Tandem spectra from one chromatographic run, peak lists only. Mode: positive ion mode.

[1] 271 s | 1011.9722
217.1227 100
315.1491 29
159.0950 25
218.1199 17
531.2613 17
688.8015 15
229.1592 13
328.1583 13
160.0969 11
203.1220 11
272.1836 11
327.1690 11
316.1576 11
187.0854 11
697.2819 11
120.0858 10
170.0649 10
621.8453 10

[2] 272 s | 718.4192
229.1576 100
120.0874 45
268.1729 40
326.2111 39
155.0836 39
243.1404 29
339.2205 29
213.1613 29
86.1016 29
357.1882 29
157.1048 28
136.0821 27
376.2238 27
417.1223 27
222.1200 26
229.1234 26
454.2445 26
567.3304 26

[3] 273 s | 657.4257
229.1588 100
197.1329 25
169.1379 21
183.1520 21
230.1617 18
384.2332 15
120.0844 15
201.1296 13
211.1495 11
285.1591 11
214.1245 11
483.3022 10
86.0974 9
294.1886 8
308.2036 8
407.2731 8
186.1258 8
393.2607 7

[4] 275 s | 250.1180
182.0538 100
134.0493 47
165.0268 24
183.0552 13
152.0596 10
194.0524 8
167.0296 8
184.0461 7
250.1171 7
107.0379 6
135.0466 5
150.0019 4
109.0508 4
146.0509 4
207.0438 4
196.0541 3
166.0292 3
206.1334 3

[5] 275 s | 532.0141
129.1064 100
173.0947 80
187.1119 70
200.1438 69
199.1842 68
86.0986 52
155.1220 51
229.1230 45
183.1180 44
120.0816 44
185.1333 35
141.1080 35
157.1362 35
342.2066 34
339.2309 33
426.3291 32
227.1798 32
328.2352 30

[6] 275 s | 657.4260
229.1604 100
120.0820 60
169.1375 35
229.1253 34
201.1275 26
110.0757 22
155.0808 20
228.1360 19
384.2236 18
183.1544 18
308.2100 18
129.1028 15
197.1379 15
211.1432 15
184.1178 15
296.1597 15
121.0917 15
317.1875 14

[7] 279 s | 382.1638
200.2422 100
182.0538 39
250.1174 26
201.2449 15
194.0536 10
183.0550 4
202.2511 3
382.1602 3
116.1459 3

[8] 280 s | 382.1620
200.2423 100
182.0542 40
250.1179 24
201.2448 15
194.0535 7
183.0579 5
116.1450 3
382.1641 3
251.1229 3
184.0530 2

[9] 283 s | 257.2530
181.0798 100
209.0751 83
227.0872 79
228.0883 51
154.0687 34
182.0833 31
155.0690 20
121.1084 17
210.0788 17
153.0583 14
122.1344 14
82.0776 13
202.0688 13
251.0954 13
179.0681 13
216.9157 13
183.0891 13
194.0466 13

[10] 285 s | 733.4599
342.2095 100
229.1230 57
489.2794 38
201.1262 29
120.0829 26
343.2151 25
86.0989 18
261.1640 18
233.1705 14
376.1981 14
461.2812 13
375.2444 12
490.2769 12
187.1116 12
136.0809 11
522.3290 10
219.1523 10
314.2161 10

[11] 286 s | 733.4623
229.1240 100
342.2095 80
201.1285 53
233.1705 41
489.2781 29
261.1628 21
185.1691 19
297.1739 19
490.2750 18
372.1542 18
471.2617 18
229.1584 17
400.2460 17
297.1979 17
342.1342 16
245.1884 16
602.3698 16
343.2080 16

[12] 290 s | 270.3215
270.3204 100
186.2261 36
184.2091 9
187.2293 6
102.1301 6
211.0683 5
133.1084 4
192.1408 4
91.0537 4
139.0770 4
176.0433 4
138.0358 4
170.9223 4
176.0169 4
120.0695 4
158.1928 4
165.0203 4
254.1253 4

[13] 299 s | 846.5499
342.2067 100
602.3628 52
233.1714 39
455.2926 38
489.2799 37
245.1900 35
261.1663 32
86.1000 31
229.1235 25
715.4515 22
343.2104 21
427.2982 18
201.1302 18
227.1806 18
410.2711 16
490.2801 15
314.2176 15
846.5466 15

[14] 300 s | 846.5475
342.2112 100
602.3691 66
455.2929 40
233.1716 34
489.2773 34
374.2504 30
343.2108 28
86.0991 27
715.4514 24
229.1228 23
261.1642 23
376.1940 21
603.3698 20
490.2828 19
574.3657 18
557.3462 17
427.3014 17
314.2114 16

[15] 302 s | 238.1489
178.1263 100
136.1157 31
148.0781 20
109.0678 13
179.1300 11
91.0555 10
137.1174 9
162.0957 8
150.1316 8
119.0873 7
135.1069 7
108.0843 6
120.0834 6
181.1129 5
238.1469 5
107.0523 5
137.0989 5
99.9881 4

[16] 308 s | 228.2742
228.2739 100
116.1461 61
117.1503 6
144.0490 6
144.1776 6
91.0559 4
184.1175 3
112.9913 3
133.8779 3
155.0535 3
86.1059 3
147.0845 3
184.2130 3
92.9049 3
187.1209 3
102.1292 3
159.0341 2
115.0119 2

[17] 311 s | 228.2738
228.2738 100
116.1459 36
144.1775 8
117.1501 7
91.0593 4
109.1034 3
118.1474 3
131.0534 3
141.0726 3
145.1826 3
144.0471 2
103.0593 2
153.9955 2
180.1440 2
97.9904 2
98.9767 2
114.1270 2
101.9553 2

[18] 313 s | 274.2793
274.2794 100
256.2691 30
230.2539 14
106.0902 9
257.2699 8
212.2379 7
88.0803 6
160.0784 6
149.0621 4
131.0000 4
210.2278 4
203.8932 3
212.8712 3
272.3279 3
212.1468 3
102.0938 3
195.0808 3
93.0704 3

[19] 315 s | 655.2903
655.2901 100
337.2152 6
373.2029 5
136.0810 5
648.1212 5
392.1777 5
233.1892 4
309.0055 4
313.2057 4
653.1080 4
485.2155 4
87.1029 4
155.0881 4
315.9804 4
497.1807 4
607.0391 4
452.7286 4
143.0147 3

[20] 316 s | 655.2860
655.2859 100
339.2327 9
337.2128 9
357.2437 7
484.7160 5
490.1579 5
339.2880 5
247.0937 4
435.0731 4
411.2316 4
525.3041 4
410.7681 4
566.1942 4
83.0873 4
120.0824 4
252.0854 4
428.1550 4
459.1244 4

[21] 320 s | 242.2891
242.2888 100
186.2268 60
184.2091 8
187.2286 7
158.1931 7
102.1309 5
114.1299 3
91.0613 3
149.1406 3
108.0947 3
98.9788 2
93.0697 2
97.0679 2
216.0781 2
138.8262 2
139.1144 2
185.2274 2
101.9514 2

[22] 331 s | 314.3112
268.3056 100
314.3093 58
269.3083 26
184.2094 23
186.2270 11
185.2124 10
165.0550 5
100.1150 5
182.1975 4
270.3134 4
170.0732 4
109.0672 3
140.0798 3
295.1311 3
82.0396 3
110.1001 3
125.0111 3
115.0584 3

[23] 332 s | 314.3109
268.3059 100
314.3115 62
269.3082 29
184.2082 16
186.2256 10
209.1207 9
198.2252 8
128.1475 6
102.1283 5
185.2128 5
130.1613 4
109.0992 4
230.2119 4
298.3088 4
119.0889 4
210.1242 4
122.0625 4
238.1165 4

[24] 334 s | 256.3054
256.3047 100
144.1782 21
187.2294 3
97.9931 3
186.2281 3
96.9993 3
145.1809 3
102.1301 3
107.0885 3
185.2166 2
239.0965 2
158.1930 2
241.1263 2
177.1659 2
211.0740 2
140.1456 2
165.0943 2
167.1156 2

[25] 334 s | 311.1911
209.1218 100
268.3054 29
191.1089 22
153.0595 21
237.1165 19
130.1649 13
111.0475 12
210.1235 11
184.2097 10
181.1254 10
198.2263 7
135.0473 7
219.1075 7
95.9742 6
171.0600 6
220.1097 6
181.0541 6
186.2200 6

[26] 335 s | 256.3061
256.3053 100
144.1780 27
145.1820 5
186.2258 2
142.1611 1
133.0647 1
105.0739 1
127.9791 1
254.0808 1
169.0573 1
91.0556 1

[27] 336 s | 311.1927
209.1215 100
268.3073 26
153.0564 25
181.1293 20
237.1189 16
111.0462 14
210.1221 13
238.1157 13
163.1134 12
191.1135 11
213.1032 9
168.8735 8
218.8681 8
149.0969 8
295.1942 8
112.0500 7
139.0807 7
245.9375 7

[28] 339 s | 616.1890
616.1859 100
557.1697 36
613.3440 19
558.1685 17
335.1692 17
323.2328 13
339.2289 13
334.1617 11
340.2337 9
614.1978 9
337.2131 8
193.1061 8
322.0095 8
333.1618 8
312.9906 7
316.0859 7
289.1349 7
559.1810 7

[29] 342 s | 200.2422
200.2418 100
116.1458 26
117.1480 2
114.1315 2
62.0302 1
141.8354 1
59.0347 1
103.0643 1
164.0308 1
118.1531 1
93.0715 1
143.0430 1
149.1186 1
96.9405 1
145.0494 1
85.1033 1
91.0593 1
106.0644 1

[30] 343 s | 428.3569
204.1397 100
147.1147 86
130.0887 59
428.3519 55
129.1058 54
84.0833 26
169.1037 25
339.2301 21
187.1132 21
285.2534 18
141.1054 18
254.2493 16
148.1164 15
151.1524 15
308.2950 14
186.1273 13
371.3328 12
131.0911 12

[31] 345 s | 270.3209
270.3209 100
186.2261 36
158.1941 12
187.2292 8
184.2109 5
102.1298 3
138.0565 2
106.0439 2
158.9886 2
116.9940 2
211.0616 1
213.0914 1
238.0492 1
107.0452 1
234.0606 1
156.1800 1
174.8397 1
250.8337 1

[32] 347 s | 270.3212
270.3211 100
186.2254 58
158.1942 13
187.2292 9
184.2099 5
214.2556 4
102.1311 4
159.1981 3
156.1750 2
100.1140 2
231.1048 1
185.0513 1
98.9831 1

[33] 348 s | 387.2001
175.0184 100
331.1358 48
275.0720 14
231.0824 14
227.0522 13
332.1401 6
176.0245 6
193.0311 4
147.1199 4
98.9866 4
228.0589 3
129.0718 2
276.0782 2
175.0896 2
243.0757 2
387.1944 2
333.1390 2
101.0613 2

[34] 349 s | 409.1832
409.1816 100
339.2271 17
321.2140 12
268.2679 11
341.2396 8
337.2186 8
269.2740 7
319.2015 6
202.1313 6
223.1753 6
120.0817 6
379.1895 5
97.9924 5
322.2251 5
357.2313 5
289.1212 5
172.0257 5
165.1094 5

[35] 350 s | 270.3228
270.3223 100
186.2264 75
187.2292 11
102.1300 5
184.2102 4
158.1939 3

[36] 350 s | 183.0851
105.0356 100
84.9403 13
110.9786 11
77.0428 10
147.0419 10
106.0393 9
107.0468 7
138.0404 7
120.0259 6
150.9873 6
78.0493 6
134.0319 6
109.0890 6
97.9728 6
135.0968 6
113.9661 5
116.9753 5
156.0474 5

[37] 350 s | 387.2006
175.0198 100
331.1377 39
275.0751 16
176.0215 9
231.0818 8
332.1393 7
147.1204 5
193.0293 4
387.2058 4
227.0523 3
199.0355 3
232.1012 3
276.0748 3
181.0297 3
101.0636 3
325.2627 3
385.3507 3
258.0570 3

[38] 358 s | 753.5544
339.3434 100
340.3466 28
322.3166 14
437.1991 13
341.3527 4
86.1002 4
438.2082 3
103.1257 3

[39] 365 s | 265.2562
167.0628 100
186.2277 73
185.0759 39
168.0649 30
140.0524 27
186.0755 21
98.0691 14
186.0994 13
169.0044 13
157.0023 13
88.0067 12
223.1100 12
144.9679 12
174.0469 12
190.0329 12
164.0028 11
214.0763 11
51.0056 11

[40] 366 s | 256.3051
256.3038 100
144.1776 32
186.2234 23
162.0358 14
143.1689 12
156.0781 11
84.9621 10
95.0901 10
139.1353 9
172.0543 9
124.0462 9
216.0526 9
132.9293 9
172.9602 8
215.0836 8
98.9708 8
164.1198 8
127.0418 8

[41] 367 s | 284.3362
284.3362 100
186.2253 94
187.2270 18
102.1306 9
97.1029 8
282.2835 8
228.2805 7
200.2396 5
158.1938 5
241.2709 5
186.1534 4
229.2880 4
109.1033 4
106.0704 4
139.1212 4
188.2379 4
152.0259 4
152.0595 4

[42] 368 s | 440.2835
299.2637 100
268.2670 43
300.2646 18
437.2010 13
339.2237 11
95.0900 11
155.0133 10
438.2007 9
111.1216 9
359.2407 8
301.2683 8
110.1168 8
437.2886 7
327.2242 7
357.2376 7
178.0291 7
270.2726 6
286.9686 6

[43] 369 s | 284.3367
284.3374 100
186.2254 93
187.2296 20
184.2098 11
102.1311 5
95.0885 5
172.2100 5
200.2422 5
201.0616 5
228.2740 4
158.1960 4
276.7937 3
152.0530 3
101.0022 3
144.1816 3
177.1657 3
253.0503 3
99.0796 3

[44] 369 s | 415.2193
119.0889 100
313.2049 21
120.0939 19
107.0889 16
116.0735 16
135.0825 15
295.1935 15
133.0719 15
337.2092 12
356.1986 11
264.1625 11
331.2244 10
213.0479 9
259.1818 9
339.2253 9
114.8389 9
91.0688 9
151.0790 9

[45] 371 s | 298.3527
298.3517 100
186.2260 60
214.2578 42
187.2269 27
102.1284 15
128.0499 11
211.0102 10
91.0536 10
282.2852 10
277.1278 9
82.0919 9
184.2051 8
241.9447 8
127.0105 8
198.2238 8
190.8998 8
105.0697 8
212.2521 8

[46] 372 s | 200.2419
200.2413 100
116.1462 22
117.1492 3
114.1306 2
185.9066 1
128.0812 1
135.9554 1
139.0695 1
131.0998 1
116.0005 1
112.9613 1
141.9424 1
93.9748 1
142.0815 1
101.9500 1
122.9566 1
93.0042 1
197.0760 1

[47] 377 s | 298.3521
186.2246 100
298.3530 82
107.0516 15
187.2267 9
108.0525 7
106.0644 7
102.1279 7
107.0911 6
133.0738 6
214.2601 6
81.0721 5
134.8776 5
137.0354 5
85.1033 5
279.0952 5
254.1217 5
292.1304 4
110.0689 4

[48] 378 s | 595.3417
335.1586 100
353.1678 62
317.1500 49
595.3386 33
336.1588 22
539.2804 18
354.1743 15
318.1596 11
337.2147 7
355.1822 6
371.2229 5
388.1288 5
552.4244 5
261.0764 5
250.9817 5
232.7912 5
425.2392 5
247.1263 4

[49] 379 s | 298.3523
186.2258 100
298.3518 92
187.2276 18
107.0513 17
102.1298 7
184.2122 5
214.2591 5
261.0817 5
95.0861 4
164.1120 4
121.0709 4
149.0665 3
277.1191 3
245.1265 3
281.1475 3
269.1088 3
79.0585 3
283.0423 3

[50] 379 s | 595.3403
335.1596 100
353.1688 90
317.1480 40
336.1656 36
595.3459 22
337.2069 22
539.2768 20
319.1931 19
318.1539 18
354.1739 16
323.1681 15
317.1821 13
318.1859 8
261.0804 8
324.1612 7
305.1102 6
269.0893 6
334.9550 6

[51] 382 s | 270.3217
270.3215 100
186.2262 39
187.2288 6
184.2097 5
102.1294 3

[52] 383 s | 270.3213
270.3211 100
186.2254 43
187.2290 6
184.2092 4
102.1288 3
185.2112 1

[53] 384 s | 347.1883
347.1884 100
292.1234 25
85.0446 17
111.1266 17
148.1225 14
165.1323 13
189.9835 13
241.1258 13
265.3203 13
107.0945 12
163.0769 12
97.0011 12
329.3111 12
246.0275 12
159.0787 12
139.0790 11
193.1584 11
197.0985 11

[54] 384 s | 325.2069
209.1224 100
210.1258 18
237.1178 15
153.0606 12
310.0610 11
191.1113 11
296.3032 11
181.0528 10
111.0464 10
219.1045 9
125.0645 7
173.1014 7
135.0477 7
188.7853 6
149.1071 5
95.0852 5
196.0840 5
91.0592 5

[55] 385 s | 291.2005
249.1900 100
233.1591 33
250.1908 27
203.1062 8
110.1062 7
251.2001 7
291.2006 7
95.0901 6
159.1186 6
234.1614 6
219.1440 5
175.1147 5
159.0910 5
50.8948 5
197.0759 5
102.9692 5
203.1426 5
123.1223 4

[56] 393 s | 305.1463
245.1212 100
215.1074 70
214.1023 55
236.1192 44
275.1317 36
234.1152 34
208.1087 24
96.0833 23
252.1283 23
97.0694 22
216.1127 22
234.1602 21
219.0954 20
169.1459 19
183.0843 19
223.1341 19
231.1162 19
181.0115 19

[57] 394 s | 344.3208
283.2674 100
88.0772 28
106.0895 26
297.3067 14
344.3210 11
110.1041 11
284.2708 10
110.9798 9
95.0889 8
192.0876 8
321.2194 8
134.9512 8
65.0194 8
161.0728 8
318.2125 8
112.0251 8
229.0782 7
330.1516 7

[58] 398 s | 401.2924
401.2943 100
296.2993 21
338.2790 11
283.2660 10
297.3011 8
339.2246 8
298.2910 7
131.0041 6
357.2370 5
229.0138 5
105.8943 5
111.1223 5
265.1612 5
185.0645 5
321.2050 5
96.0947 5
284.2743 4
322.2164 4

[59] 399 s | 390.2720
326.2772 100
149.0279 65
166.0582 49
280.2642 30
281.2757 28
245.0428 20
260.1320 20
257.0972 18
390.2737 17
347.1269 15
328.2863 14
161.0114 14
327.2747 14
274.1439 14
120.0777 14
152.0698 13
83.0128 13
261.1341 13

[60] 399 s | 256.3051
256.3042 100
141.0030 15
144.1785 15
186.2260 13
189.1048 13
107.0512 12
84.9602 11
102.9537 10
160.0151 10
214.8909 10
183.0716 10
173.0933 9
123.1223 9
132.9864 9
136.9305 9
153.0754 9
213.0968 9
216.0172 9

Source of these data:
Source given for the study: environmental samples
Mass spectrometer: maXis
Preparation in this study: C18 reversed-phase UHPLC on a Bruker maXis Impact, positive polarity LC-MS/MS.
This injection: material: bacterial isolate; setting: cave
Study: Cave Bacteria Metabolic Profiling
